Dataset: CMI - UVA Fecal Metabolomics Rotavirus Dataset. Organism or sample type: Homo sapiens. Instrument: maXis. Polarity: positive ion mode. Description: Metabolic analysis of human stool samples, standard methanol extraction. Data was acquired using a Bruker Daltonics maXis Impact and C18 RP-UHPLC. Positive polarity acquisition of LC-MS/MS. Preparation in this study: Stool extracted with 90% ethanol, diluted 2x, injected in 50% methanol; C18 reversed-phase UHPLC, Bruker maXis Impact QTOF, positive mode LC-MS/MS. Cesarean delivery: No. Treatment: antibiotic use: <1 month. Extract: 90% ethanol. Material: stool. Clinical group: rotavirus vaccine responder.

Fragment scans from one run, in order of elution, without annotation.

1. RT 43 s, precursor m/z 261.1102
86.097 = 14; 98.098 = 15; 131.059 = 37;
145.072 = 7; 182.115 = 11; 200.128 = 84;
218.141 = 18; 228.126 = 32; 246.135 = 100;
261.111 = 21

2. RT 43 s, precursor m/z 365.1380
136.932 = 11; 138.056 = 12; 144.068 = 16;
173.013 = 10; 236.019 = 12; 243.100 = 12;
245.119 = 12; 254.054 = 10; 285.066 = 12;
365.139 = 100

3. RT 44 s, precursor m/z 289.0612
99.001 = 6; 126.012 = 100; 127.013 = 7;
128.007 = 9; 144.022 = 17; 195.037 = 4;
246.019 = 5; 271.052 = 11; 287.045 = 6;
289.061 = 17

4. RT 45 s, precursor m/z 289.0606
88.037 = 4; 99.001 = 3; 126.012 = 100;
127.015 = 9; 128.009 = 5; 144.022 = 18;
198.030 = 3; 271.050 = 8; 287.050 = 4;
289.061 = 22

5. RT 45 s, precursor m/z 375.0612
84.046 = 10; 105.033 = 6; 126.013 = 100;
128.026 = 7; 144.023 = 10; 149.059 = 10;
200.012 = 9; 246.020 = 7; 295.052 = 8;
375.063 = 23

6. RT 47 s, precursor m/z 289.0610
88.041 = 4; 99.000 = 3; 126.013 = 100;
127.014 = 7; 128.010 = 5; 144.022 = 19;
198.036 = 8; 271.052 = 6; 289.060 = 18

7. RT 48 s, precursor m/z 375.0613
126.012 = 100; 127.010 = 6; 144.023 = 13;
149.061 = 18; 150.063 = 8; 172.019 = 7;
313.061 = 6; 314.091 = 6; 345.088 = 6;
375.062 = 28

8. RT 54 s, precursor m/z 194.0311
84.959 = 48; 85.012 = 12; 88.024 = 13;
116.886 = 12; 130.998 = 20; 148.026 = 12;
164.986 = 13; 174.987 = 13; 177.007 = 35;
194.031 = 100

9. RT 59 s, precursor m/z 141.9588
84.959 = 100; 97.968 = 23; 114.024 = 13;
114.087 = 8; 115.008 = 8; 123.078 = 7;
131.973 = 9; 132.040 = 8; 132.976 = 7;
133.015 = 11

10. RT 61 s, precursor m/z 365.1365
101.057 = 8; 114.952 = 8; 126.061 = 9;
160.081 = 9; 163.029 = 8; 196.037 = 9;
201.124 = 11; 257.019 = 9; 363.214 = 8;
365.139 = 100

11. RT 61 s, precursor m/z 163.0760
84.959 = 99; 85.965 = 9; 93.068 = 9;
99.082 = 18; 100.933 = 9; 102.969 = 19;
105.033 = 100; 106.033 = 9; 120.080 = 64;
163.075 = 21

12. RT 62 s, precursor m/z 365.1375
120.082 = 8; 128.116 = 8; 130.051 = 7;
165.087 = 6; 179.004 = 10; 233.033 = 6;
238.077 = 6; 279.102 = 6; 309.154 = 7;
365.136 = 100

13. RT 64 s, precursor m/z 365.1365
98.060 = 9; 116.072 = 8; 120.080 = 10;
144.081 = 12; 156.080 = 11; 170.101 = 9;
187.073 = 8; 350.127 = 9; 357.233 = 8;
365.136 = 100

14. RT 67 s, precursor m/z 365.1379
110.073 = 7; 142.088 = 8; 155.009 = 7;
166.089 = 12; 170.060 = 10; 202.051 = 7;
215.033 = 7; 219.071 = 7; 291.988 = 10;
365.139 = 100

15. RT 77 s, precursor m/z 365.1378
84.087 = 5; 142.076 = 5; 144.992 = 4;
182.989 = 4; 243.095 = 6; 247.107 = 12;
276.118 = 5; 332.117 = 7; 350.133 = 8;
365.137 = 100

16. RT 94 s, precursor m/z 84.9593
84.048 = 10; 84.079 = 3; 84.960 = 100

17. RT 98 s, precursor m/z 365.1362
112.992 = 14; 140.048 = 8; 157.000 = 8;
181.039 = 8; 186.085 = 10; 191.031 = 7;
212.973 = 8; 225.087 = 12; 228.058 = 11;
365.137 = 100

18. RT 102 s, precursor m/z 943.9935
127.036 = 7; 205.082 = 11; 207.079 = 5;
267.992 = 6; 437.134 = 5; 489.887 = 4;
693.927 = 5; 723.254 = 4; 903.294 = 6;
943.988 = 100

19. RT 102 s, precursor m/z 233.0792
84.960 = 26; 98.975 = 10; 118.861 = 11;
144.960 = 25; 162.949 = 13; 174.012 = 10;
174.989 = 15; 189.036 = 10; 214.141 = 13;
233.077 = 100

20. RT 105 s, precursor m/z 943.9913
127.039 = 10; 205.072 = 7; 214.854 = 6;
379.117 = 7; 391.131 = 6; 444.971 = 7;
673.157 = 7; 903.293 = 13; 904.292 = 8;
943.989 = 100

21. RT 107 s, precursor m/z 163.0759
81.035 = 8; 82.073 = 8; 84.959 = 65;
86.963 = 13; 105.033 = 100; 117.022 = 9;
119.054 = 10; 125.040 = 8; 126.137 = 8;
163.078 = 76

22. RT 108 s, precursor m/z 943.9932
145.051 = 12; 205.072 = 15; 437.129 = 20;
438.109 = 13; 439.103 = 8; 619.666 = 8;
723.228 = 10; 859.260 = 10; 903.298 = 12;
943.990 = 100

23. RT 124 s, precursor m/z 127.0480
82.065 = 8; 83.050 = 9; 84.959 = 44;
85.030 = 6; 100.992 = 12; 109.030 = 21;
109.064 = 8; 110.025 = 9; 110.976 = 20;
127.047 = 100

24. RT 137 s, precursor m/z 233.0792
84.959 = 10; 102.969 = 6; 105.033 = 6;
143.995 = 6; 144.960 = 10; 146.998 = 9;
174.988 = 5; 186.054 = 5; 208.974 = 5;
233.081 = 100

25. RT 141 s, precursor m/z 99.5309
76.987 = 93; 77.069 = 35; 82.027 = 100;
87.003 = 84; 87.018 = 93; 97.026 = 100

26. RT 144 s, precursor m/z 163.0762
84.958 = 14; 91.052 = 10; 100.078 = 11;
102.969 = 11; 105.033 = 100; 134.042 = 8;
134.963 = 12; 144.045 = 15; 144.940 = 9;
163.074 = 89

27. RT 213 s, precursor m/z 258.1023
105.034 = 82; 106.037 = 20; 117.092 = 26;
160.993 = 17; 163.075 = 100; 164.080 = 93;
179.002 = 32; 197.014 = 22; 197.081 = 17;
215.022 = 41

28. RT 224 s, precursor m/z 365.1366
93.070 = 7; 95.085 = 10; 109.101 = 7;
201.002 = 6; 243.096 = 7; 247.079 = 11;
262.191 = 7; 296.093 = 7; 363.210 = 11;
365.137 = 100

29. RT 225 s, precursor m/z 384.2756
79.054 = 14; 81.070 = 6; 93.071 = 9;
95.086 = 13; 135.117 = 7; 144.100 = 12;
155.108 = 7; 183.167 = 7; 365.299 = 7;
384.278 = 100

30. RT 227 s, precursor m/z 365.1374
81.070 = 10; 124.082 = 8; 145.104 = 9;
147.122 = 7; 162.993 = 7; 193.158 = 7;
300.147 = 8; 324.075 = 7; 349.295 = 12;
365.139 = 100

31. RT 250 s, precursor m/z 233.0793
98.974 = 6; 100.990 = 6; 110.977 = 6;
112.028 = 7; 136.044 = 7; 152.060 = 6;
154.997 = 8; 212.096 = 8; 229.036 = 6;
233.081 = 100

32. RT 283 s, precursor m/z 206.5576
81.032 = 10; 105.034 = 100; 106.038 = 10;
116.999 = 10; 132.974 = 8; 160.992 = 26;
165.998 = 10; 179.002 = 32; 197.012 = 46;
204.054 = 8

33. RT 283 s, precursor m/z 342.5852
81.033 = 8; 105.034 = 100; 106.036 = 6;
149.061 = 62; 150.064 = 5; 163.075 = 10;
265.012 = 9; 283.028 = 52; 284.028 = 8;
285.027 = 5

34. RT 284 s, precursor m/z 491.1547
105.033 = 20; 149.060 = 17; 160.991 = 9;
179.002 = 5; 197.012 = 7; 215.025 = 5;
334.097 = 100; 335.099 = 9; 475.113 = 3

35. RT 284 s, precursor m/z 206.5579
81.033 = 5; 84.956 = 7; 95.049 = 5;
105.034 = 100; 106.039 = 9; 160.989 = 12;
179.003 = 11; 184.008 = 10; 197.015 = 24;
204.056 = 6

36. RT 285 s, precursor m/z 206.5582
77.038 = 19; 83.084 = 17; 93.067 = 15;
105.033 = 100; 125.986 = 15; 144.001 = 19;
165.117 = 15; 165.993 = 16; 184.004 = 27;
196.120 = 21

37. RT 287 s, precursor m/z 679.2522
149.058 = 8; 315.087 = 6; 337.104 = 66;
338.111 = 9; 363.221 = 6; 365.136 = 100;
366.141 = 23; 397.174 = 7; 526.273 = 7;
676.358 = 6

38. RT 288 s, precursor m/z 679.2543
151.078 = 9; 160.991 = 11; 337.107 = 65;
338.112 = 15; 351.248 = 6; 365.138 = 100;
366.141 = 21; 367.223 = 6; 619.210 = 6;
677.408 = 15

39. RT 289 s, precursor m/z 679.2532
263.249 = 8; 337.107 = 69; 338.112 = 12;
365.136 = 100; 366.140 = 21; 388.249 = 6;
502.352 = 5; 619.223 = 6; 621.231 = 6;
677.403 = 9

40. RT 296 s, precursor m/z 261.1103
83.050 = 21; 103.038 = 14; 117.936 = 15;
131.004 = 15; 151.027 = 16; 160.057 = 15;
197.012 = 24; 232.112 = 15; 243.222 = 17;
261.114 = 100

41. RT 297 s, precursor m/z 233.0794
101.023 = 23; 113.963 = 7; 134.018 = 9;
137.093 = 8; 152.093 = 8; 155.150 = 12;
162.009 = 12; 163.074 = 7; 225.962 = 9;
233.081 = 100

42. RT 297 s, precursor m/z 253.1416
97.102 = 24; 110.979 = 15; 119.083 = 14;
129.088 = 14; 135.011 = 15; 181.159 = 15;
191.153 = 16; 216.027 = 17; 237.221 = 21;
253.143 = 100

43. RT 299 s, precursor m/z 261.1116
105.067 = 67; 118.942 = 41; 132.080 = 63;
135.116 = 76; 145.032 = 57; 169.089 = 26;
215.022 = 74; 217.072 = 65; 220.959 = 80;
223.046 = 100

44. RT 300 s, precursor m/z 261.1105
95.089 = 13; 97.019 = 12; 105.035 = 17;
127.039 = 12; 145.017 = 12; 181.122 = 10;
185.113 = 10; 199.082 = 13; 251.051 = 12;
261.112 = 100

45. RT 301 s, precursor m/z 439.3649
115.086 = 7; 116.070 = 9; 158.095 = 7;
159.078 = 7; 175.124 = 9; 229.046 = 13;
375.196 = 6; 422.337 = 7; 437.200 = 11;
439.368 = 100

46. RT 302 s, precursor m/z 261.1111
109.064 = 9; 110.974 = 8; 130.016 = 7;
131.069 = 8; 140.986 = 11; 183.003 = 7;
183.172 = 8; 191.063 = 9; 247.043 = 9;
261.113 = 100

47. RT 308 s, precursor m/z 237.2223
95.085 = 48; 122.096 = 41; 125.062 = 40;
131.003 = 59; 139.151 = 43; 163.079 = 100;
182.978 = 35; 192.983 = 36; 219.209 = 81;
237.223 = 70

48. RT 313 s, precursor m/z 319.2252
119.002 = 15; 134.062 = 14; 145.102 = 11;
161.133 = 14; 165.106 = 15; 206.093 = 12;
255.219 = 12; 276.036 = 12; 317.205 = 20;
319.229 = 100

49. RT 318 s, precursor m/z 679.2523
337.106 = 100; 338.110 = 16; 339.106 = 4;
365.138 = 50; 366.143 = 16; 677.394 = 4

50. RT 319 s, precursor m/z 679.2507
133.086 = 5; 193.094 = 4; 323.191 = 4;
337.107 = 100; 338.111 = 27; 339.110 = 5;
340.207 = 4; 365.135 = 70; 525.296 = 4;
551.617 = 4

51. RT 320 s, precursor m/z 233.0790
105.032 = 26; 149.014 = 9; 150.942 = 10;
156.095 = 10; 180.014 = 9; 214.143 = 9;
215.023 = 21; 215.181 = 11; 223.101 = 11;
233.081 = 100

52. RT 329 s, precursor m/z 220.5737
105.034 = 100; 106.035 = 14; 160.997 = 7;
163.076 = 17; 179.003 = 12; 180.010 = 8;
182.975 = 6; 197.015 = 22; 215.021 = 31;
218.061 = 7

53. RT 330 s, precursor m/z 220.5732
81.033 = 11; 91.013 = 5; 105.033 = 100;
117.002 = 5; 163.077 = 16; 179.001 = 25;
183.018 = 6; 197.011 = 8; 212.984 = 12;
215.025 = 25

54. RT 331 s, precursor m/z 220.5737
105.034 = 100; 106.038 = 5; 107.086 = 6;
147.983 = 4; 161.995 = 5; 163.079 = 9;
179.005 = 4; 182.975 = 5; 197.013 = 10;
215.027 = 8

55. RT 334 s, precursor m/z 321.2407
81.077 = 12; 86.953 = 10; 135.112 = 11;
179.148 = 20; 225.184 = 11; 263.254 = 11;
281.111 = 14; 306.136 = 11; 319.221 = 17;
321.237 = 100

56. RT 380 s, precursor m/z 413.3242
133.087 = 3; 185.131 = 3; 187.128 = 2;
198.947 = 2; 246.851 = 2; 357.278 = 2;
381.127 = 2; 387.317 = 2; 410.755 = 2;
413.327 = 100

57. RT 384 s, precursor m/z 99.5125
78.998 = 24; 79.995 = 11; 82.995 = 15;
87.003 = 8; 88.005 = 25; 89.000 = 14;
89.938 = 9; 96.007 = 10; 97.009 = 100;
98.008 = 50

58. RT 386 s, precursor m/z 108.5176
77.997 = 25; 86.003 = 12; 87.003 = 100;
88.007 = 10; 94.012 = 9; 96.008 = 36;
97.010 = 17; 98.013 = 14; 99.034 = 5;
106.021 = 13

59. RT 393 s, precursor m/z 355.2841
131.090 = 21; 145.015 = 9; 181.093 = 10;
209.000 = 9; 295.280 = 10; 311.894 = 10;
313.288 = 16; 331.306 = 9; 353.267 = 18;
355.284 = 100

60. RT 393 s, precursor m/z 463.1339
184.953 = 78; 207.032 = 55; 223.064 = 99;
224.063 = 48; 225.043 = 98; 281.045 = 44;
297.082 = 35; 299.063 = 100; 355.065 = 38;
460.301 = 44

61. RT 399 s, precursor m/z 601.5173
124.082 = 6; 133.089 = 17; 172.002 = 6;
174.990 = 7; 177.119 = 8; 189.003 = 6;
221.122 = 7; 365.142 = 10; 598.335 = 6;
601.521 = 100

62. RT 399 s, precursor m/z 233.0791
114.009 = 20; 132.961 = 21; 140.033 = 18;
148.977 = 28; 163.992 = 22; 166.964 = 19;
166.985 = 35; 188.000 = 25; 190.001 = 47;
233.081 = 100

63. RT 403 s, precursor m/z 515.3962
131.003 = 18; 140.986 = 20; 174.978 = 20;
180.915 = 18; 223.049 = 25; 313.201 = 20;
331.219 = 23; 350.256 = 100; 350.761 = 53;
515.395 = 83

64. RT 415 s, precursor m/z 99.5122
78.999 = 44; 83.085 = 9; 88.004 = 77;
89.000 = 10; 97.010 = 100; 98.003 = 67

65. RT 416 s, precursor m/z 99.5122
75.936 = 9; 79.000 = 11; 88.004 = 100;
96.035 = 10; 97.010 = 67; 97.095 = 11;
98.008 = 24

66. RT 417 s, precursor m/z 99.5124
78.997 = 19; 84.944 = 7; 88.002 = 27;
89.002 = 7; 97.009 = 100; 97.047 = 5;
98.007 = 28

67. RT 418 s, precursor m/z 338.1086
174.985 = 13; 185.047 = 13; 225.051 = 16;
226.053 = 14; 257.026 = 19; 259.142 = 15;
280.159 = 12; 307.678 = 12; 331.920 = 12;
338.111 = 100

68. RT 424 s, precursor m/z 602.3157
177.031 = 8; 179.070 = 24; 197.079 = 7;
213.036 = 10; 259.038 = 13; 315.100 = 26;
316.098 = 7; 527.246 = 21; 545.251 = 14;
602.318 = 100

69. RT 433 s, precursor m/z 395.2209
116.982 = 27; 143.001 = 21; 174.990 = 43;
189.008 = 29; 313.168 = 22; 331.182 = 28;
349.190 = 100; 350.183 = 24; 367.201 = 73;
369.195 = 37

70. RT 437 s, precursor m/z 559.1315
165.091 = 8; 223.066 = 19; 225.044 = 14;
225.067 = 9; 226.045 = 22; 299.063 = 8;
355.073 = 8; 357.072 = 11; 373.091 = 8;
559.136 = 100

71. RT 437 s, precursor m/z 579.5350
83.084 = 17; 97.101 = 27; 121.103 = 43;
135.116 = 23; 149.134 = 20; 247.245 = 58;
265.255 = 100; 266.255 = 29; 297.280 = 79;
576.503 = 48

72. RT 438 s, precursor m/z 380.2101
131.001 = 36; 140.984 = 44; 170.996 = 36;
174.988 = 56; 189.005 = 68; 199.009 = 43;
203.023 = 72; 337.168 = 44; 339.185 = 65;
357.195 = 100

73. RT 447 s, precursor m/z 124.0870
116.972 = 19; 124.088 = 100

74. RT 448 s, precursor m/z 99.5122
76.016 = 4; 78.999 = 5; 83.995 = 6;
87.001 = 7; 88.004 = 27; 89.002 = 12;
93.000 = 8; 97.009 = 100; 97.881 = 5;
97.996 = 7

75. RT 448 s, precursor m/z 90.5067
78.999 = 40; 88.005 = 100; 88.022 = 37;
89.001 = 57

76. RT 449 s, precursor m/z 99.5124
78.999 = 10; 88.005 = 82; 89.001 = 8;
89.953 = 5; 92.955 = 4; 97.010 = 100;
98.007 = 15

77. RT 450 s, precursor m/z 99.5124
88.004 = 40; 89.004 = 20; 96.931 = 9;
97.010 = 100; 98.006 = 36

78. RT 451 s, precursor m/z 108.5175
85.022 = 10; 88.003 = 34; 89.005 = 29;
96.008 = 21; 97.009 = 100; 98.015 = 55;
106.014 = 7

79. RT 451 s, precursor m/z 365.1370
80.026 = 4; 133.100 = 4; 147.120 = 5;
149.945 = 4; 159.115 = 4; 161.131 = 4;
175.001 = 6; 176.967 = 18; 236.993 = 5;
365.140 = 100

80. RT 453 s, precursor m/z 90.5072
79.997 = 9; 88.004 = 100; 88.495 = 27

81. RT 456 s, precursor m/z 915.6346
228.913 = 14; 229.924 = 31; 247.934 = 53;
337.105 = 100; 338.110 = 20; 565.965 = 17;
601.519 = 45; 602.526 = 21; 677.974 = 19;
789.989 = 29

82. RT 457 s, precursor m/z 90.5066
76.931 = 41; 82.185 = 42; 88.003 = 100;
88.506 = 46

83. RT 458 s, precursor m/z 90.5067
88.004 = 100; 88.482 = 18; 89.000 = 59

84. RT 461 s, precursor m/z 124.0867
84.055 = 14; 84.945 = 15; 93.071 = 13;
95.045 = 11; 96.083 = 18; 103.951 = 12;
108.059 = 17; 116.973 = 27; 117.974 = 12;
124.085 = 100

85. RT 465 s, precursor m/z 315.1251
77.040 = 13; 105.032 = 26; 115.966 = 12;
119.083 = 9; 149.061 = 100; 150.065 = 6;
150.104 = 7; 151.069 = 9; 156.993 = 7;
282.170 = 8

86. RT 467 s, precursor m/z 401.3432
75.042 = 19; 81.068 = 17; 135.120 = 23;
157.108 = 15; 197.092 = 18; 331.293 = 19;
336.992 = 18; 365.315 = 16; 399.304 = 16;
401.348 = 100

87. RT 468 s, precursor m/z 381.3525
83.087 = 31; 95.084 = 20; 146.119 = 22;
157.102 = 25; 159.117 = 27; 247.240 = 26;
287.279 = 20; 357.195 = 28; 379.280 = 20;
381.353 = 100

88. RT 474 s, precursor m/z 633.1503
149.130 = 11; 207.032 = 11; 210.011 = 10;
225.043 = 15; 298.078 = 11; 301.061 = 15;
357.077 = 29; 358.070 = 11; 371.102 = 15;
633.150 = 100

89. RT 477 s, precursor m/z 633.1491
85.099 = 16; 126.990 = 17; 224.066 = 21;
225.042 = 25; 226.041 = 25; 275.165 = 23;
357.066 = 16; 368.962 = 25; 373.099 = 39;
633.141 = 100

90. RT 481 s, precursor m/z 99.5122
79.000 = 16; 88.004 = 72; 97.009 = 100;
98.004 = 17

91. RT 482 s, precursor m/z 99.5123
82.060 = 5; 88.004 = 100; 89.001 = 17;
91.988 = 11; 92.948 = 9; 96.988 = 12;
97.008 = 50; 98.007 = 14

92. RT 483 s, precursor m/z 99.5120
76.932 = 10; 78.998 = 14; 83.998 = 19;
88.005 = 83; 91.989 = 15; 92.948 = 14;
97.009 = 100; 98.010 = 41

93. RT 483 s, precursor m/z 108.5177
78.999 = 29; 81.070 = 7; 83.994 = 5;
84.992 = 11; 88.004 = 60; 97.009 = 100;
98.012 = 38; 106.015 = 23; 107.012 = 14

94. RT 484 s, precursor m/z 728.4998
109.102 = 10; 150.063 = 7; 176.983 = 7;
233.790 = 7; 355.154 = 7; 445.820 = 7;
447.291 = 7; 571.489 = 8; 601.519 = 10;
728.495 = 100

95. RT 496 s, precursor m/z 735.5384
87.043 = 34; 99.080 = 25; 100.085 = 24;
108.086 = 100; 115.074 = 41; 117.091 = 31;
137.106 = 51; 175.132 = 60; 184.074 = 73;
572.529 = 40

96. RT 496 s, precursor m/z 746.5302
117.090 = 100; 175.131 = 50; 186.129 = 65;
313.203 = 39; 389.250 = 57; 447.292 = 59;
505.334 = 61; 621.410 = 60; 679.471 = 58;
737.503 = 34

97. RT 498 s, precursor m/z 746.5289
81.031 = 57; 117.087 = 49; 175.134 = 58;
186.126 = 99; 389.257 = 62; 447.292 = 100;
505.331 = 95; 563.373 = 53; 621.439 = 49;
679.466 = 56

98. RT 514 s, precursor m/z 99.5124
79.000 = 18; 79.995 = 10; 88.003 = 49;
89.002 = 20; 97.009 = 100; 98.007 = 44

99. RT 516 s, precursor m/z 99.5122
79.999 = 18; 83.997 = 11; 88.005 = 54;
88.950 = 10; 88.999 = 25; 91.988 = 10;
96.973 = 12; 97.009 = 100; 97.952 = 11;
98.009 = 28

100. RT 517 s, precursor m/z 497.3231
84.930 = 11; 93.069 = 9; 123.043 = 13;
137.100 = 11; 139.037 = 8; 196.977 = 9;
283.814 = 9; 321.277 = 10; 413.387 = 10;
497.325 = 100
